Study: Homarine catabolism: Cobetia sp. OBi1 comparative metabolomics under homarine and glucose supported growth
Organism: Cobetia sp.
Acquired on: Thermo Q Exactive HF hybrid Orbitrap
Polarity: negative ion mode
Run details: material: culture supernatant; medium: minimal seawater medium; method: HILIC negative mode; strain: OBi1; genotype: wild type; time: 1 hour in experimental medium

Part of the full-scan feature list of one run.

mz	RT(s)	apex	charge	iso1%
96.056	46	1.3e5	-	-
100.003	46	7.6e4	-	-
61.001	47	3.3e5	-	-
212.131	47	1.6e5	-	-
146.072	47	1.2e5	-	-
93.018	47	7.8e4	-	-
249.977	48	3.8e5	-	-
95.024	48	2.0e5	-	-
157.011	48	1.1e5	-	-
169.098	48	1.1e5	-	-
249.970	48	1.0e5	-	-
74.024	48	8.4e4	-	-
137.035	48	8.2e4	-	-
170.027	48	8.1e4	-	-
248.582	48	7.6e4	-	-
84.019	48	6.1e4	-	-
115.075	49	2.6e5	-	-
77.968	49	1.8e5	-	-
239.140	49	1.2e5	-	-
135.035	49	9.2e4	-	-
172.007	49	7.0e4	-	-
158.016	50	8.4e4	-	-
111.008	50	6.3e4	-	-
339.200	51	3.4e5	-	-
473.283	51	2.4e5	-	-
313.931	51	1.1e5	-	-
227.255	52	1.1e5	-	-
173.957	52	1.1e5	-	-
299.066	52	7.8e4	-	-
221.154	53	1.1e5	-	-
96.976	53	4.9e5	-	-
239.095	53	8.3e4	-	-
108.056	54	1.1e5	-	-
215.083	54	8.2e4	-	-
175.062	54	7.4e4	-	-
122.035	55	1.7e5	-	-
125.035	55	1.1e5	-	-
84.044	55	7.9e4	-	-
340.203	55	7.7e4	-	-
159.011	55	7.0e4	-	-
85.040	57	7.2e4	-	-
111.936	57	6.5e4	-	-
259.074	58	3.4e5	-	-
227.250	58	9.8e4	-	-
412.059	59	6.9e4	-	-
235.953	61	2.4e5	-	-
136.948	62	1.1e5	-	-
489.035	62	9.6e4	-	-
237.124	63	4.2e5	-	-
61.998	63	2.0e5	-	-
133.991	64	7.7e4	-	-
63.961	64	7.5e4	-	-
227.246	64	1.2e5	-	-
114.933	64	9.8e4	-	-
61.017	65	1.4e5	-	-
241.218	65	8.2e4	-	-
239.095	66	7.4e4	-	-
61.027	66	7.4e4	-	-
239.087	67	3.8e5	-	-
258.921	67	6.4e4	-	-
162.067	68	1.1e5	-	-
194.940	68	9.6e4	-	-
144.056	68	9.2e4	-	-
132.056	69	4.7e5	-	-
121.051	69	2.6e5	-	-
130.040	69	2.5e5	-	-
312.172	69	1.3e5	-	-
89.023	69	1.3e5	-	-
227.057	69	1.0e5	-	-
292.192	69	9.6e4	-	-
61.001	71	2.9e5	-	-
227.238	71	1.2e5	-	-
195.906	71	1.2e5	-	-
248.582	71	1.1e5	-	-
275.048	71	9.8e4	-	-
412.058	71	7.1e4	-	-
235.122	72	2.8e5	-	-
131.035	72	1.4e5	-	-
146.072	72	1.1e5	-	-
168.050	72	9.5e4	-	-
340.204	72	7.4e4	-	-
269.249	72	6.9e4	-	-
475.191	73	1.6e5	-	-
82.029	74	3.5e5	-	-
123.055	74	2.6e5	-	-
107.043	74	2.5e5	-	-
134.035	74	2.2e5	-	-
65.997	74	2.2e5	-	-
124.051	74	2.1e5	-	-
99.019	74	2.1e5	-	-
66.009	74	1.5e5	-	-
134.071	74	1.1e5	-	-
232.924	74	9.7e4	-	-
74.024	74	9.6e4	-	-
108.056	74	8.2e4	-	-
93.008	74	6.6e4	-	-
109.941	75	1.5e5	-	-
61.027	75	8.3e4	-	-
72.992	76	9.1e4	-	-
87.019	76	8.0e4	-	-
99.008	76	6.1e4	-	-
170.996	76	6.6e4	-	-
164.035	76	6.1e4	-	-
154.947	79	3.1e5	-	-
111.936	79	7.0e4	-	-
173.957	80	1.3e5	-	-
227.232	80	1.0e5	-	-
120.056	81	3.2e5	-	-
133.051	81	2.8e5	-	-
171.067	81	2.0e5	-	-
159.067	81	2.0e5	-	-
102.055	81	1.5e5	-	-
239.096	81	9.0e4	-	-
258.921	81	8.3e4	-	-
188.093	81	7.7e4	-	-
322.070	82	7.9e4	-	-
136.051	84	2.3e5	-	-
67.029	84	1.2e5	-	-
80.011	84	9.9e4	-	-
111.019	84	6.8e4	-	-
281.140	86	4.8e5	1	14
238.072	86	1.4e5	-	-
299.092	86	8.6e4	-	-
174.954	86	7.4e4	-	-
212.979	87	2.9e5	-	-
354.118	87	2.0e5	-	-
294.066	87	1.7e5	-	-
239.067	87	1.3e5	-	-
165.040	87	1.1e5	-	-
292.192	87	8.0e4	-	-
195.139	87	7.4e4	-	-
100.003	87	6.8e4	-	-
207.139	88	2.0e5	-	-
61.017	88	8.4e4	-	-
120.056	89	3.4e5	-	-
130.040	89	2.9e5	-	-
131.035	89	2.3e5	-	-
255.070	89	1.5e5	-	-
225.150	89	8.4e4	-	-
316.908	89	7.2e4	-	-
255.026	89	3.1e5	-	-
145.051	89	2.9e5	-	-
193.090	89	1.7e5	-	-
318.905	89	1.1e5	-	-
168.050	89	7.9e4	-	-
293.176	90	2.3e5	-	-
269.140	90	1.6e5	-	-
254.148	90	1.4e5	-	-
241.054	90	1.2e5	-	-
281.151	91	2.9e5	-	-
210.023	91	2.2e5	-	-
162.982	92	2.2e5	-	-
269.083	92	1.2e5	-	-
297.153	93	2.7e5	-	-
308.027	94	5.0e5	-	-
63.961	95	2.4e5	-	-
124.013	99	5.1e5	-	-
61.001	101	4.3e5	-	-
159.102	103	3.5e5	-	-
227.215	104	3.9e5	-	-
96.959	104	2.8e5	-	-
168.102	105	4.9e5	-	-
98.024	105	4.4e5	-	-
199.097	106	4.4e5	-	-
185.027	107	3.4e5	-	-
259.074	107	3.0e5	-	-
181.086	107	1.8e5	-	-
196.170	108	4.4e5	-	-
234.965	108	3.4e5	-	-
293.176	108	2.3e5	-	-
167.107	108	1.6e5	-	-
191.071	108	1.6e5	-	-
112.985	109	4.9e5	-	-
171.138	109	2.7e5	-	-
154.947	109	2.4e5	-	-
141.091	109	2.0e5	-	-
155.071	110	3.4e5	-	-
248.080	110	2.5e5	-	-
199.061	110	2.0e5	-	-
87.008	110	1.8e5	-	-
230.013	110	4.5e5	-	-
91.029	110	4.4e5	-	-
132.056	110	3.7e5	-	-
300.182	110	3.1e5	-	-
92.024	110	3.0e5	-	-
152.035	111	4.8e5	-	-
139.021	111	4.1e5	-	-
145.123	111	2.9e5	-	-
183.012	111	2.0e5	-	-
169.123	111	1.5e5	-	-
79.956	111	1.4e5	-	-
139.112	111	1.3e5	-	-
187.133	112	4.7e5	-	-
154.087	112	3.1e5	-	-
228.161	112	2.2e5	-	-
146.024	113	5.0e5	-	-
155.988	113	4.0e5	-	-
107.049	113	2.6e5	-	-
99.044	113	1.8e5	-	-
118.029	113	1.6e5	-	-
141.055	113	1.5e5	-	-
166.014	114	4.7e5	-	-
161.081	114	3.9e5	-	-
79.956	114	2.7e5	-	-
173.081	114	2.5e5	-	-
227.212	114	2.4e5	-	-
84.008	114	2.4e5	-	-
300.171	114	2.2e5	-	-
87.019	114	1.4e5	-	-
124.013	114	1.2e5	-	-
298.933	115	5.0e5	-	-
457.075	115	4.4e5	-	-
237.077	115	2.9e5	-	-
715.143	115	2.7e5	-	-
153.091	115	1.9e5	-	-
388.050	115	1.8e5	-	-
206.163	115	1.3e5	-	-
129.055	116	2.7e5	-	-
421.004	116	1.9e5	-	-
180.033	117	1.8e5	-	-
222.056	117	1.6e5	-	-
189.113	118	2.5e5	-	-
193.017	118	2.4e5	-	-
172.991	118	2.0e5	-	-
239.002	119	4.7e5	-	-
168.030	119	4.6e5	-	-
65.013	119	3.3e5	-	-
92.024	119	2.7e5	-	-
123.055	119	2.3e5	-	-
136.051	119	2.2e5	-	-
163.062	119	2.1e5	-	-
296.143	119	1.9e5	-	-
304.065	119	1.9e5	-	-
97.040	119	1.8e5	-	-
164.035	119	1.8e5	-	-
124.051	119	1.7e5	-	-
100.039	119	1.3e5	-	-
147.067	119	1.3e5	-	-
229.018	119	1.2e5	-	-
139.076	119	1.8e5	-	-
177.019	119	1.0e5	-	-
226.010	120	3.4e5	-	-
383.969	120	2.0e5	-	-
96.984	120	1.8e5	-	-
220.025	120	1.7e5	-	-
239.140	120	1.4e5	-	-
186.113	120	1.3e5	-	-
165.030	120	1.2e5	-	-
196.007	120	8.8e4	-	-
224.035	121	3.0e5	-	-
125.060	121	2.2e5	-	-
358.957	121	2.1e5	-	-
61.002	121	1.9e5	-	-
163.043	121	1.3e5	-	-
71.013	121	1.2e5	-	-
163.039	122	3.9e5	-	-
256.029	122	3.8e5	-	-
185.990	122	2.4e5	-	-
443.059	122	1.4e5	-	-
237.135	122	1.2e5	-	-
110.024	122	7.8e4	-	-
187.061	123	3.6e5	-	-
214.145	123	3.1e5	-	-
201.077	123	1.5e5	-	-
227.208	123	1.5e5	-	-
238.089	123	1.0e5	-	-
97.028	123	8.7e4	-	-
173.081	124	4.9e5	-	-
198.056	124	2.5e5	-	-
247.028	124	1.8e5	-	-
211.007	124	1.8e5	-	-
112.039	124	1.1e5	-	-
200.006	124	1.1e5	-	-
95.975	124	1.1e5	-	-
337.331	124	9.6e4	-	-
215.128	124	8.8e4	-	-
136.016	125	1.4e5	-	-
195.082	125	1.4e5	-	-
161.024	125	7.6e4	-	-
151.039	126	4.2e5	-	-
174.970	126	1.5e5	-	-
150.001	126	1.5e5	-	-
133.086	126	9.4e4	-	-
225.031	127	1.3e5	-	-
140.071	127	1.1e5	-	-
250.011	128	3.4e5	-	-
115.039	128	1.3e5	-	-
149.024	129	3.9e5	-	-
196.040	129	3.3e5	-	-
229.026	129	3.2e5	-	-
235.953	129	1.3e5	-	-
126.904	129	1.3e5	-	-
193.108	129	1.2e5	-	-
185.045	129	1.2e5	-	-
230.021	129	1.1e5	-	-
228.030	129	2.4e5	-	-
204.017	129	8.2e4	-	-
239.095	129	7.9e4	-	-
194.939	129	7.8e4	-	-
92.024	130	4.7e5	-	-
118.040	130	4.7e5	-	-
133.051	130	4.6e5	-	-
147.066	130	3.8e5	-	-
136.051	130	3.8e5	-	-
148.051	130	3.7e5	-	-
186.078	130	3.5e5	-	-
123.055	130	3.3e5	-	-
163.062	130	3.3e5	-	-
150.066	130	3.2e5	-	-
81.045	130	3.1e5	-	-
134.035	130	2.9e5	-	-
137.035	130	2.6e5	-	-
96.056	130	2.2e5	-	-
198.078	130	2.1e5	-	-
122.035	130	2.1e5	-	-
124.051	130	1.9e5	-	-
183.066	130	1.6e5	-	-
174.108	130	1.5e5	-	-
126.019	130	1.3e5	-	-
188.093	130	1.2e5	-	-
93.008	130	1.0e5	-	-
179.034	130	9.1e4	-	-
80.916	130	8.3e4	-	-
135.035	130	6.9e4	-	-
215.082	130	6.7e4	-	-
151.092	131	4.6e5	-	-
82.029	131	3.8e5	-	-
110.035	131	2.4e5	-	-
175.062	131	2.1e5	-	-
272.024	131	2.0e5	-	-
65.997	131	1.6e5	-	-
324.019	131	1.3e5	-	-
215.525	131	1.2e5	-	-
205.108	131	1.2e5	-	-
83.049	132	2.1e5	-	-
165.030	132	1.5e5	-	-
201.015	132	1.1e5	-	-
206.009	132	1.0e5	-	-
134.024	132	8.1e4	-	-
225.161	133	4.6e5	-	-
74.990	133	4.4e5	-	-
113.023	133	3.9e5	-	-
92.021	133	3.1e5	-	-
169.040	133	3.0e5	-	-
168.030	133	2.3e5	-	-
197.035	133	2.1e5	-	-
199.051	133	2.0e5	-	-
119.049	133	1.8e5	-	-
93.018	133	1.4e5	-	-
96.008	133	1.4e5	-	-
193.087	133	1.3e5	-	-
186.030	133	1.2e5	-	-
223.954	133	1.1e5	-	-
61.027	133	1.0e5	-	-
180.030	133	8.3e4	-	-
181.050	133	8.1e4	-	-
124.011	133	7.2e4	-	-
215.083	133	6.9e4	-	-
200.129	134	4.5e5	-	-
205.025	134	4.1e5	-	-
213.030	134	3.8e5	-	-
159.066	134	3.6e5	-	-
155.071	134	3.5e5	-	-
185.035	134	3.5e5	-	-
201.113	134	3.1e5	-	-
383.970	134	3.0e5	-	-
189.113	134	2.6e5	-	-
141.055	134	2.5e5	-	-
111.044	134	2.3e5	-	-
150.055	134	2.2e5	-	-
238.051	134	2.1e5	-	-
215.092	134	2.1e5	-	-
127.076	134	2.0e5	-	-
113.060	134	2.0e5	-	-
175.006	134	1.9e5	-	-
192.066	134	1.9e5	-	-
97.065	134	1.8e5	-	-
126.055	134	1.7e5	-	-
166.081	134	1.7e5	-	-
108.044	134	1.7e5	-	-
123.044	134	1.7e5	-	-
175.097	134	1.7e5	-	-
203.129	134	1.6e5	-	-
162.019	134	1.5e5	-	-
148.040	134	1.4e5	-	-
167.071	134	1.4e5	-	-
239.046	134	1.3e5	-	-
245.140	134	1.3e5	-	-
83.013	134	1.3e5	-	-
192.030	134	1.2e5	-	-
187.051	134	1.2e5	-	-
171.056	134	1.2e5	-	-
195.056	134	1.1e5	-	-
221.956	134	1.1e5	-	-
231.087	134	1.1e5	-	-
170.082	134	7.9e4	-	-
240.030	135	3.8e5	-	-
189.030	135	3.6e5	-	-
167.997	135	3.6e5	-	-
113.035	135	3.3e5	-	-
